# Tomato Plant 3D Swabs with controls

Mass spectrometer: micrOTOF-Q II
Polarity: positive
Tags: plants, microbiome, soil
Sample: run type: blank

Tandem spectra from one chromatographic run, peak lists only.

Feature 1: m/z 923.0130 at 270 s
266.1423 ... 6
299.9243 ... 6
319.9359 ... 5
320.9208 ... 5
321.9328 ... 12
339.9353 ... 6
344.1880 ... 11
404.2013 ... 11
430.2903 ... 6
433.9436 ... 10
453.9441 ... 10
454.9265 ... 6
456.3076 ... 30
516.3282 ... 100
517.3362 ... 33
518.3395 ... 13
519.3091 ... 8
543.9619 ... 8
545.9587 ... 10
563.9549 ... 8
565.9596 ... 22
657.9743 ... 12
675.9763 ... 7
677.9763 ... 29
678.9671 ... 9
789.9865 ... 51
790.9887 ... 8
923.0095 ... 54

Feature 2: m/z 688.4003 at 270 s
254.1554 ... 21
255.1559 ... 7
272.1663 ... 19
282.1532 ... 8
300.1574 ... 26
301.1662 ... 6
318.1682 ... 34
319.1687 ... 15
336.1759 ... 19
375.2475 ... 7
379.2097 ... 10
396.2151 ... 8
435.2867 ... 12
456.2401 ... 11
457.2422 ... 8
516.2537 ... 14
547.4036 ... 11
568.3586 ... 20
569.3862 ... 13
576.2676 ... 6
607.4346 ... 23
608.4277 ... 7
628.3728 ... 32
629.4049 ... 62
630.4068 ... 14
685.4447 ... 15
686.4520 ... 9
688.4003 ... 100

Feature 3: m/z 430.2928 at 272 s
318.1687 ... 26
319.1748 ... 7
329.1956 ... 3
330.1678 ... 3
360.2146 ... 2
374.2648 ... 2
427.3325 ... 16
428.3387 ... 4
430.2912 ... 100

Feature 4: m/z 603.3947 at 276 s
223.1426 ... 9
269.1547 ... 10
274.1401 ... 18
292.1505 ... 14
301.1888 ... 7
307.1979 ... 7
325.2115 ... 33
335.2728 ... 10
381.2708 ... 7
387.2598 ... 12
409.2726 ... 23
410.2821 ... 11
431.2557 ... 8
437.3393 ... 15
491.2751 ... 7
519.2668 ... 14
520.2565 ... 7
521.3960 ... 44
522.3978 ... 18
542.3394 ... 8
543.3689 ... 100
544.3800 ... 35
545.3778 ... 21
547.3152 ... 7
549.2648 ... 6
567.2755 ... 9
568.2736 ... 7
603.3939 ... 77

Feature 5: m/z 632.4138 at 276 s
233.0886 ... 13
251.0919 ... 9
279.1534 ... 7
332.2116 ... 8
348.1448 ... 7
351.1008 ... 8
403.2090 ... 16
441.2179 ... 7
457.2656 ... 6
460.2616 ... 45
462.2708 ... 6
463.2386 ... 15
497.2857 ... 15
498.2725 ... 8
515.3385 ... 13
518.2725 ... 11
520.2887 ... 17
521.2739 ... 7
529.3018 ... 8
554.4182 ... 7
567.2753 ... 8
572.3918 ... 41
573.3899 ... 31
575.3533 ... 26
576.3928 ... 8
629.4072 ... 25
630.4072 ... 32
632.4137 ... 100

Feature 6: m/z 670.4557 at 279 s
212.1227 ... 2
327.2142 ... 4
341.2425 ... 2
343.2051 ... 3
361.2160 ... 2
421.2540 ... 2
478.3243 ... 3
519.2647 ... 4
520.2908 ... 2
585.3875 ... 3
587.1824 ... 3
603.3866 ... 4
608.3641 ... 2
667.4535 ... 6
667.9516 ... 2
668.4518 ... 4
670.4555 ... 100

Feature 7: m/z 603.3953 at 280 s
223.1500 ... 12
252.1187 ... 11
269.1494 ... 13
279.1967 ... 7
292.1624 ... 6
325.2082 ... 23
326.2175 ... 6
335.2643 ... 7
339.2065 ... 12
353.2067 ... 7
409.2651 ... 22
410.2789 ... 9
431.2565 ... 10
437.3334 ... 31
465.3297 ... 10
490.2338 ... 6
491.2677 ... 10
492.2683 ... 7
519.2596 ... 11
521.3893 ... 47
522.3934 ... 16
543.3688 ... 100
544.3854 ... 34
545.3655 ... 24
587.4250 ... 8
600.3869 ... 7
601.3798 ... 17
603.3972 ... 82

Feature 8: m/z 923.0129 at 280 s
256.9597 ... 8
299.9290 ... 7
317.9332 ... 6
319.9346 ... 8
320.9186 ... 6
321.9315 ... 15
341.9377 ... 8
342.9178 ... 8
391.9337 ... 9
411.9411 ... 9
433.9416 ... 15
451.9552 ... 8
453.9505 ... 20
454.9340 ... 7
519.2631 ... 14
545.9554 ... 12
563.9641 ... 11
565.9615 ... 34
655.9674 ... 7
657.9669 ... 17
675.9741 ... 8
677.9719 ... 72
678.9667 ... 17
679.9601 ... 10
789.9888 ... 80
790.9935 ... 11
791.9891 ... 7
923.0080 ... 100

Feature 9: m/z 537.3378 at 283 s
167.0681 ... 3
193.0491 ... 2
202.1242 ... 3
211.0580 ... 6
213.0751 ... 8
262.1115 ... 2
269.1446 ... 3
279.1537 ... 3
285.1337 ... 5
287.1555 ... 2
363.1670 ... 9
365.2062 ... 3
366.2543 ... 2
419.2303 ... 2
421.2514 ... 4
423.1961 ... 4
424.2158 ... 2
425.2112 ... 9
426.2176 ... 4
441.2194 ... 6
475.2991 ... 6
477.3133 ... 7
479.2651 ... 2
481.2670 ... 2
497.2744 ... 44
498.2800 ... 8
535.3192 ... 58
537.3358 ... 100

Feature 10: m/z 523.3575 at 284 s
298.3378 ... 5
425.1777 ... 12
438.2277 ... 7
467.2453 ... 7
480.3148 ... 6
481.2438 ... 77
482.2416 ... 15
504.3349 ... 7
519.2602 ... 39
520.2614 ... 77
521.3115 ... 16
523.3574 ... 100

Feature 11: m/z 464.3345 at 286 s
149.1007 ... 12
163.1119 ... 19
190.1285 ... 10
191.1103 ... 20
192.1102 ... 30
208.1410 ... 5
232.1364 ... 12
235.1175 ... 8
250.1465 ... 100
251.1532 ... 9
255.1134 ... 8
265.1786 ... 11
278.1402 ... 16
279.1457 ... 12
294.2853 ... 8
295.1094 ... 6
296.1495 ... 14
302.2558 ... 8
306.2040 ... 15
307.2218 ... 5
310.2011 ... 6
351.1785 ... 20
352.2144 ... 31
353.2102 ... 6
354.6519 ... 9
461.3351 ... 13
462.3418 ... 12
464.3299 ... 63

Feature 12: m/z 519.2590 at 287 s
197.0810 ... 4
236.1547 ... 3
266.1480 ... 2
307.1109 ... 2
363.1663 ... 4
376.2184 ... 2
381.3039 ... 3
405.2141 ... 2
409.2207 ... 3
457.3226 ... 3
458.2915 ... 2
461.3262 ... 5
497.2656 ... 2
516.3348 ... 11
517.3535 ... 5
519.2583 ... 100

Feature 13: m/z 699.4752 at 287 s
385.2409 ... 1
482.3058 ... 1
638.4457 ... 1
697.4297 ... 1
699.4773 ... 100

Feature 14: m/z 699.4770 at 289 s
277.1016 ... 1
295.1167 ... 1
329.1840 ... 1
333.2211 ... 1
335.1860 ... 1
339.2844 ... 1
385.2379 ... 1
392.1350 ... 1
403.2449 ... 1
420.2755 ... 1
569.3914 ... 1
616.4713 ... 1
629.3931 ... 1
635.3585 ... 1
636.4016 ... 1
638.4437 ... 1
639.4564 ... 1
641.4012 ... 1
648.9317 ... 1
659.5297 ... 1
666.3904 ... 1
687.6367 ... 1
695.4296 ... 1
696.4700 ... 1
696.7348 ... 1
697.4020 ... 2
697.9576 ... 1
699.4748 ... 100

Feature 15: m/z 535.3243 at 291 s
149.0609 ... 6
193.0503 ... 4
211.0590 ... 15
212.0639 ... 4
229.1830 ... 4
282.2934 ... 5
307.1134 ... 4
335.2211 ... 7
347.2310 ... 3
363.1740 ... 17
418.2363 ... 13
420.2436 ... 4
421.2448 ... 4
423.2032 ... 7
424.1860 ... 4
425.2018 ... 3
453.4904 ... 5
464.3416 ... 3
475.3015 ... 20
476.3063 ... 8
477.3124 ... 6
493.3528 ... 3
495.2651 ... 28
496.2589 ... 13
497.2892 ... 8
532.3692 ... 9
533.3474 ... 7
535.3224 ... 100

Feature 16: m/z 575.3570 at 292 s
159.0847 ... 1
187.0781 ... 2
205.0883 ... 5
233.0789 ... 1
251.0957 ... 11
252.0975 ... 3
269.1032 ... 3
291.0838 ... 4
293.1782 ... 1
333.0989 ... 2
348.1429 ... 1
349.1699 ... 3
351.1046 ... 6
352.1104 ... 3
403.2094 ... 8
404.2087 ... 5
460.2705 ... 4
461.2953 ... 9
462.2823 ... 3
463.2279 ... 34
464.2355 ... 6
489.3383 ... 2
515.3323 ... 9
516.3373 ... 6
517.3441 ... 2
572.3819 ... 10
573.4209 ... 21
575.3545 ... 100

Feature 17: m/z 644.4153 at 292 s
150.1212 ... 14
227.1386 ... 15
298.1545 ... 16
322.1668 ... 14
358.2254 ... 12
360.1368 ... 30
369.1790 ... 13
376.2359 ... 15
403.2608 ... 14
432.2487 ... 13
441.2081 ... 13
472.2659 ... 21
474.2773 ... 23
497.2778 ... 18
515.3672 ... 54
532.2852 ... 17
533.3062 ... 17
558.3983 ... 14
575.3576 ... 25
576.3568 ... 28
584.3918 ... 43
585.3812 ... 16
618.4339 ... 56
619.4469 ... 16
640.4219 ... 12
641.4421 ... 13
641.9356 ... 14
644.4196 ... 100

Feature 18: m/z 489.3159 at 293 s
265.0680 ... 6
377.1926 ... 31
378.1991 ... 8
379.2007 ... 2
460.3752 ... 2
486.3231 ... 2
487.3507 ... 1
489.3173 ... 100

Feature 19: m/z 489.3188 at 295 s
247.0531 ... 1
265.0688 ... 6
272.1991 ... 2
376.1969 ... 1
377.1925 ... 39
378.1942 ... 6
379.2088 ... 2
450.7526 ... 1
460.3671 ... 1
461.3763 ... 1
486.3725 ... 3
487.3676 ... 4
489.3135 ... 100

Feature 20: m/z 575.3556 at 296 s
187.0866 ... 3
197.1167 ... 3
205.0855 ... 2
247.0831 ... 3
251.1035 ... 9
252.0956 ... 4
291.0842 ... 8
351.0996 ... 5
352.1325 ... 3
403.2042 ... 16
404.2163 ... 5
405.2083 ... 3
460.2581 ... 6
461.2910 ... 6
462.2894 ... 5
463.2288 ... 21
464.2468 ... 9
465.2545 ... 7
515.3315 ... 17
516.3401 ... 6
528.3816 ... 4
553.3417 ... 3
572.3926 ... 9
573.4243 ... 71
575.3546 ... 100

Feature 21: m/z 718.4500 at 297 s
242.1580 ... 6
270.1493 ... 12
277.1204 ... 7
288.1596 ... 12
292.1568 ... 6
295.1194 ... 7
332.1627 ... 5
334.1638 ... 14
335.1696 ... 6
349.1777 ... 5
486.2852 ... 12
499.3152 ... 5
505.3418 ... 5
542.3367 ... 9
544.2916 ... 6
546.3060 ... 8
598.4009 ... 13
599.4092 ... 5
602.3713 ... 8
606.3296 ... 6
607.3332 ... 9
655.4259 ... 9
656.4079 ... 8
658.4266 ... 39
659.4220 ... 19
715.4474 ... 9
716.4321 ... 14
718.4470 ... 100

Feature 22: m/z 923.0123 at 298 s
250.9119 ... 12
299.1164 ... 6
299.9349 ... 7
318.9286 ... 6
319.9305 ... 15
320.9289 ... 13
321.9283 ... 23
341.9348 ... 9
433.9450 ... 13
451.9612 ... 8
453.9452 ... 24
454.9361 ... 13
523.9417 ... 8
525.9552 ... 7
543.9570 ... 9
545.9520 ... 19
546.3752 ... 7
549.3318 ... 9
563.9690 ... 8
565.9590 ... 41
566.9489 ... 10
629.3361 ... 6
657.9718 ... 12
677.9736 ... 89
678.9753 ... 19
789.9838 ... 85
791.0017 ... 15
923.0108 ... 100

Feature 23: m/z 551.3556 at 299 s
167.0694 ... 5
183.0645 ... 3
185.0818 ... 10
207.0681 ... 5
225.0781 ... 11
281.1377 ... 4
377.1923 ... 6
379.2100 ... 8
437.2131 ... 14
438.2142 ... 4
439.2306 ... 11
489.3181 ... 20
490.3197 ... 4
491.3331 ... 15
492.3346 ... 5
548.3817 ... 4
549.3380 ... 82
551.3535 ... 100

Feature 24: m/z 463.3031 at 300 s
277.1100 ... 1
351.1787 ... 15
352.1824 ... 4
407.2384 ... 2
460.3240 ... 1
463.3026 ... 100

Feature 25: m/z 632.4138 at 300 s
150.1270 ... 3
223.1428 ... 3
234.1386 ... 3
244.1340 ... 4
251.0921 ... 5
262.1468 ... 3
266.1403 ... 7
290.1379 ... 5
293.1755 ... 15
308.1490 ... 12
417.2750 ... 3
433.2528 ... 4
446.2107 ... 3
460.2677 ... 10
461.2696 ... 6
516.3330 ... 5
517.3206 ... 3
518.2715 ... 3
520.2832 ... 9
569.3937 ... 3
570.3832 ... 9
571.3823 ... 7
572.3912 ... 33
573.3917 ... 8
575.3524 ... 6
629.4091 ... 10
630.4026 ... 14
632.4122 ... 100

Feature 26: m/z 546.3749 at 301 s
165.0568 ... 5
179.0691 ... 1
183.0676 ... 5
225.0773 ... 2
243.0975 ... 1
249.1120 ... 1
281.1383 ... 1
321.1215 ... 1
325.0839 ... 2
361.2365 ... 1
376.1767 ... 2
377.1927 ... 9
378.1867 ... 3
432.2389 ... 8
433.2453 ... 3
434.2490 ... 20
435.2530 ... 5
436.2632 ... 1
437.2166 ... 5
438.2131 ... 1
463.3075 ... 1
488.3030 ... 1
489.3154 ... 14
490.3126 ... 5
491.3258 ... 1
543.4257 ... 19
544.3715 ... 23
546.3742 ... 100

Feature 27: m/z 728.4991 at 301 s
311.1087 ... 1
328.1470 ... 1
346.1666 ... 3
364.1732 ... 2
391.1919 ... 1
434.7792 ... 1
463.3069 ... 1
591.3881 ... 1
618.3301 ... 1
649.4937 ... 1
670.4225 ... 4
671.4582 ... 3
672.4360 ... 1
685.4279 ... 1
724.8282 ... 1
725.4857 ... 1
726.4890 ... 1
728.4987 ... 100

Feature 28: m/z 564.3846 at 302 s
120.9958 ... 28
122.0992 ... 18
151.0719 ... 15
169.0879 ... 15
193.0176 ... 18
197.0794 ... 66
198.0886 ... 15
215.0968 ... 10
226.9481 ... 15
249.1061 ... 11
277.1801 ... 37
279.0990 ... 12
305.1621 ... 13
306.1336 ... 10
327.1574 ... 24
363.2675 ... 11
370.2681 ... 26
391.2119 ... 80
392.2300 ... 39
393.2221 ... 12
451.2359 ... 78
482.3794 ... 32
483.4033 ... 15
503.3380 ... 100
504.3465 ... 50
505.3419 ... 10
561.3788 ... 50
562.3802 ... 22

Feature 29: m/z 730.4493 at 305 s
150.1272 ... 12
254.1544 ... 11
260.1636 ... 9
272.1650 ... 8
282.1508 ... 13
288.1605 ... 6
300.1604 ... 21
306.1716 ... 15
318.1739 ... 10
328.1534 ... 10
346.1667 ... 26
347.1708 ... 5
364.1757 ... 8
498.2850 ... 13
499.2847 ... 6
500.2961 ... 10
558.3046 ... 11
560.3162 ... 14
610.4079 ... 18
611.4113 ... 8
614.3667 ... 7
618.3293 ... 6
670.4308 ... 45
671.4371 ... 19
672.4435 ... 22
673.4440 ... 7
728.4991 ... 45
730.4557 ... 100

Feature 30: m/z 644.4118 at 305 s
234.1535 ... 5
246.1537 ... 6
256.1328 ... 9
262.1436 ... 6
274.1465 ... 7
280.1578 ... 13
284.1287 ... 4
292.1575 ... 4
302.1381 ... 8
320.1504 ... 25
321.1549 ... 3
362.1571 ... 7
416.2035 ... 4
422.1772 ... 3
472.2649 ... 23
473.2736 ... 7
474.2806 ... 15
475.2817 ... 3
528.3332 ... 7
532.2872 ... 6
533.3098 ... 3
534.3064 ... 14
535.3011 ... 4
584.3916 ... 36
585.3965 ... 19
586.4078 ... 21
587.4108 ... 7
644.4152 ... 100

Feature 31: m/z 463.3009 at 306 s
212.1612 ... 2
290.1385 ... 2
334.1959 ... 1
351.1805 ... 23
351.4313 ... 2
352.1840 ... 8
353.1909 ... 3
423.3204 ... 6
460.3430 ... 14
461.3511 ... 5
463.3031 ... 100

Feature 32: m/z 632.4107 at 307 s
248.1277 ... 74
249.1352 ... 16
251.1348 ... 10
266.1407 ... 47
267.1365 ... 11
284.1537 ... 36
285.1496 ... 9
293.1722 ... 76
294.1765 ... 11
305.1682 ... 14
319.1887 ... 11
379.2090 ... 10
417.2973 ... 10
458.2480 ... 11
460.2700 ... 24
461.2697 ... 14
477.3163 ... 36
478.3271 ... 17
491.3346 ... 29
492.3402 ... 12
521.2875 ... 16
563.3524 ... 39
564.3618 ... 9
570.3771 ... 10
572.3934 ... 10
629.4182 ... 14
630.4115 ... 12
632.4180 ... 100

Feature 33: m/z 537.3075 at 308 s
150.1154 ... 3
152.0416 ... 2
174.1256 ... 2
175.1018 ... 2
179.0989 ... 2
181.1233 ... 12
197.0824 ... 7
204.1417 ... 8
206.1140 ... 3
208.1352 ... 6
234.1144 ... 2
236.1302 ... 20
237.1416 ... 3
239.0937 ... 4
276.1263 ... 4
277.1377 ... 3
408.7831 ... 2
462.2531 ... 3
477.3309 ... 2
497.2840 ... 3
498.2781 ... 2
533.3267 ... 2
533.8455 ... 2
534.4051 ... 4
535.3860 ... 2
537.3149 ... 100

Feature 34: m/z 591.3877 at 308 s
349.1323 ... 1
367.1375 ... 3
368.1464 ... 1
405.1871 ... 1
423.1969 ... 1
461.2477 ... 2
479.2605 ... 22
480.2637 ... 5
481.2757 ... 1
517.3083 ... 1
535.3254 ... 1
591.3875 ... 100

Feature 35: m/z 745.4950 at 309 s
249.1596 ... 9
277.1568 ... 18
278.1422 ... 6
295.1691 ... 13
296.1715 ... 5
379.2244 ... 17
389.2768 ... 7
417.2347 ... 6
439.2421 ... 12
461.2250 ... 7
491.3448 ... 17
492.3510 ... 6
513.3229 ... 5
530.3597 ... 6
551.3743 ... 19
552.3718 ... 8
573.3503 ... 7
574.3436 ... 6
603.4767 ... 6
625.4589 ... 10
626.4630 ... 7
633.4247 ... 6
663.4922 ... 41
664.4994 ... 18
685.4781 ... 100
686.4805 ... 27
687.4831 ... 11
743.5031 ... 6

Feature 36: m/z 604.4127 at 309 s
150.1286 ... 7
199.0914 ... 12
215.1112 ... 8
233.1286 ... 11
243.1000 ... 18
251.1304 ... 16
256.1373 ... 7
261.1141 ... 20
279.1235 ... 25
281.1425 ... 7
289.1909 ... 13
297.1328 ... 8
319.1175 ... 20
320.1203 ... 7
354.3292 ... 9
379.1334 ... 14
431.2412 ... 37
432.1215 ... 6
432.2469 ... 15
450.3286 ... 13
491.2567 ... 30
492.2538 ... 13
493.2982 ... 8
543.3698 ... 66
544.3716 ... 37
545.3918 ... 9
601.4633 ... 100
602.4715 ... 52

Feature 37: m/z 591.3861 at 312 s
136.1131 ... 15
150.1344 ... 2
333.1597 ... 1
349.1207 ... 1
352.2381 ... 1
366.1544 ... 1
367.1423 ... 4
368.1279 ... 1
461.2545 ... 5
462.2460 ... 1
477.3187 ... 3
479.2617 ... 21
480.2695 ... 5
481.2572 ... 3
517.3159 ... 2
530.3815 ... 1
531.3336 ... 1
535.3169 ... 2
536.3066 ... 2
538.4197 ... 2
588.4157 ... 4
589.4142 ... 2
591.3890 ... 100

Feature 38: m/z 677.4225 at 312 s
207.1030 ... 2
243.0620 ... 2
251.0904 ... 4
279.0937 ... 7
305.1698 ... 4
334.1591 ... 3
393.1503 ... 8
436.1712 ... 3
449.2126 ... 3
477.3171 ... 7
505.2766 ... 25
506.2676 ... 6
561.3466 ... 3
562.3238 ... 7
563.3373 ... 4
564.3021 ... 3
565.2975 ... 14
566.3032 ... 7
573.4111 ... 3
597.8539 ... 2
617.4026 ... 40
617.9413 ... 2
618.4084 ... 20
619.4067 ... 4
634.4969 ... 2
674.4639 ... 13
675.4580 ... 9
677.4301 ... 100

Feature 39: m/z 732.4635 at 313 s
150.1310 ... 82
242.1518 ... 22
277.1537 ... 13
304.1508 ... 18
305.1573 ... 14
324.1905 ... 12
361.2077 ... 13
388.2418 ... 13
389.2512 ... 21
390.2629 ... 14
477.3141 ... 13
478.3289 ... 12
500.2967 ... 19
559.3484 ... 25
560.3176 ... 21
576.8856 ... 15
610.4020 ... 13
612.4294 ... 22
649.4903 ... 39
670.4352 ... 18
671.4551 ... 63
672.4579 ... 60
673.4469 ... 30
728.4947 ... 13
729.0135 ... 14
729.5010 ... 24
730.4518 ... 36
732.4701 ... 100

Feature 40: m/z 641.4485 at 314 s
278.1390 ... 4
293.1719 ... 5
317.1877 ... 7
335.1980 ... 7
365.1943 ... 11
412.2450 ... 6
417.2979 ... 4
469.3050 ... 6
472.2671 ... 5
477.3179 ... 100
478.3232 ... 33
479.3214 ... 3
529.3245 ... 8
581.4298 ... 4
584.3935 ... 13
641.4485 ... 26

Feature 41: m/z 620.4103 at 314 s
150.1293 ... 40
177.1221 ... 4
262.1541 ... 4
278.1320 ... 8
317.1927 ... 8
335.1992 ... 16
391.2735 ... 4
422.2249 ... 6
441.3498 ... 6
451.3268 ... 4
474.3160 ... 4
477.3083 ... 9
478.3272 ... 8
479.3062 ... 5
495.2718 ... 6
523.4090 ... 6
549.4113 ... 5
555.4082 ... 8
560.3981 ... 5
561.3940 ... 8
617.4540 ... 11
618.0616 ... 6
618.4113 ... 23
620.4125 ... 100

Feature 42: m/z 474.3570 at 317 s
153.0546 ... 8
171.0655 ... 12
233.1568 ... 2
248.0876 ... 6
249.0654 ... 7
250.1057 ... 2
251.1092 ... 1
253.0695 ... 2
301.1263 ... 2
305.1367 ... 20
306.1326 ... 5
360.2112 ... 18
361.1940 ... 33
362.2200 ... 18
363.2232 ... 2
365.1931 ... 28
366.1939 ... 3
413.2645 ... 3
417.2745 ... 12
418.2897 ... 1
454.3840 ... 1
456.4351 ... 1
471.4806 ... 1
472.3362 ... 16
474.3526 ... 100

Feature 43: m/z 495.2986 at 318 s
179.0686 ... 2
432.3158 ... 2
491.3292 ... 6
492.3344 ... 11
492.8199 ... 2
493.3342 ... 3
493.5391 ... 2
495.2970 ... 100

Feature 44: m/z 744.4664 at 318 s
249.1605 ... 30
254.1600 ... 9
272.1695 ... 10
278.1331 ... 8
295.1667 ... 10
300.1584 ... 16
318.1704 ... 15
319.1700 ... 9
336.1817 ... 17
379.2235 ... 43
491.3492 ... 46
492.3536 ... 16
512.3030 ... 11
513.3195 ... 12
529.3534 ... 12
551.3716 ... 14
572.3166 ... 11
573.3427 ... 9
624.4124 ... 15
625.4490 ... 19
632.3311 ... 7
663.4907 ... 48
664.4969 ... 14
684.4453 ... 30
685.4735 ... 100
686.4739 ... 45
687.4806 ... 10
744.4631 ... 69

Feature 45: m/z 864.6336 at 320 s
301.1389 ... 21
374.2303 ... 24
391.2808 ... 51
392.2389 ... 20
401.2611 ... 22
405.3031 ... 32
413.2573 ... 29
415.2509 ... 26
434.2732 ... 24
439.2473 ... 23
472.3501 ... 40
475.3401 ... 32
477.3221 ... 32
486.3459 ... 100
487.3571 ... 51
492.3423 ... 22
495.2967 ... 79
496.3142 ... 64
572.3928 ... 40
590.3174 ... 25
610.4054 ... 37
627.4124 ... 23
744.4888 ... 44
801.5471 ... 30
804.5058 ... 55
805.5185 ... 25
860.5628 ... 21
861.5905 ... 56

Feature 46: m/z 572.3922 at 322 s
150.1265 ... 24
175.1089 ... 3
202.1236 ... 3
220.1305 ... 2
247.1075 ... 2
248.1264 ... 14
249.1313 ... 4
266.1400 ... 10
267.1394 ... 2
288.1211 ... 6
304.0381 ... 2
317.1712 ... 5
331.2301 ... 3
348.1434 ... 6
349.1559 ... 2
360.2251 ... 2
377.2533 ... 1
400.2406 ... 17
401.2493 ... 5
460.2636 ... 27
461.2775 ... 7
462.2784 ... 1
512.3688 ... 15
513.3735 ... 4
514.3709 ... 1
569.4275 ... 1
570.3784 ... 3
572.3901 ... 100

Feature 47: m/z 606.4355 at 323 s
150.1276 ... 8
189.1303 ... 5
190.1222 ... 5
217.1253 ... 14
234.1474 ... 4
235.1348 ... 11
258.1505 ... 42
259.1516 ... 8
276.1593 ... 100
277.1627 ... 15
294.1709 ... 6
304.1515 ... 6
322.1641 ... 46
323.1678 ... 12
336.1803 ... 48
337.1835 ... 9
364.1750 ... 13
365.1751 ... 6
382.1786 ... 11
434.2884 ... 37
435.2902 ... 11
436.2999 ... 4
448.3027 ... 6
476.2922 ... 3
494.3028 ... 17
495.3140 ... 5
604.4122 ... 4
606.4298 ... 57

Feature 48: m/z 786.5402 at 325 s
150.1283 ... 11
151.1283 ... 1
217.1006 ... 2
351.1118 ... 1
391.2734 ... 1
398.2070 ... 1
414.2738 ... 1
420.3105 ... 1
423.2389 ... 1
583.3533 ... 2
593.3923 ... 2
647.5295 ... 2
649.4272 ... 1
670.4395 ... 1
677.4352 ... 2
718.4578 ... 1
719.4792 ... 2
722.4805 ... 1
729.4536 ... 1
737.1714 ... 1
755.5440 ... 4
756.5387 ... 2
757.5576 ... 2
759.7589 ... 1
782.5597 ... 4
783.5703 ... 8
784.5664 ... 5
786.5396 ... 100

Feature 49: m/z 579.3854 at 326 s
150.1296 ... 7
204.1320 ... 11
248.1465 ... 9
250.1332 ... 9
262.1511 ... 11
266.1384 ... 20
267.1408 ... 6
293.1928 ... 8
294.1298 ... 11
314.1964 ... 9
352.1514 ... 6
353.1294 ... 6
409.1941 ... 11
420.2855 ... 7
424.2624 ... 9
426.3409 ... 6
460.2762 ... 9
464.2607 ... 7
465.2514 ... 8
466.2712 ... 23
467.2707 ... 8
468.2889 ... 6
509.3135 ... 6
535.3110 ... 8
536.3305 ... 13
576.3976 ... 13
577.3789 ... 64
579.3842 ... 100

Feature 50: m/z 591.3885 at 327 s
149.0612 ... 1
150.1330 ... 1
193.0525 ... 1
211.0628 ... 1
213.0783 ... 1
267.1219 ... 1
285.1361 ... 2
309.1285 ... 1
369.1489 ... 1
405.1898 ... 1
419.2374 ... 2
421.2601 ... 1
423.2007 ... 1
424.1981 ... 1
479.2621 ... 13
480.2686 ... 2
481.2773 ... 4
482.2766 ... 1
531.3682 ... 3
532.3713 ... 1
533.3841 ... 2
535.3270 ... 3
536.3197 ... 1
589.4109 ... 1
591.3892 ... 100

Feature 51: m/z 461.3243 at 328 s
293.1374 ... 7
433.3400 ... 4
458.3474 ... 4
459.3793 ... 11
461.3276 ... 100
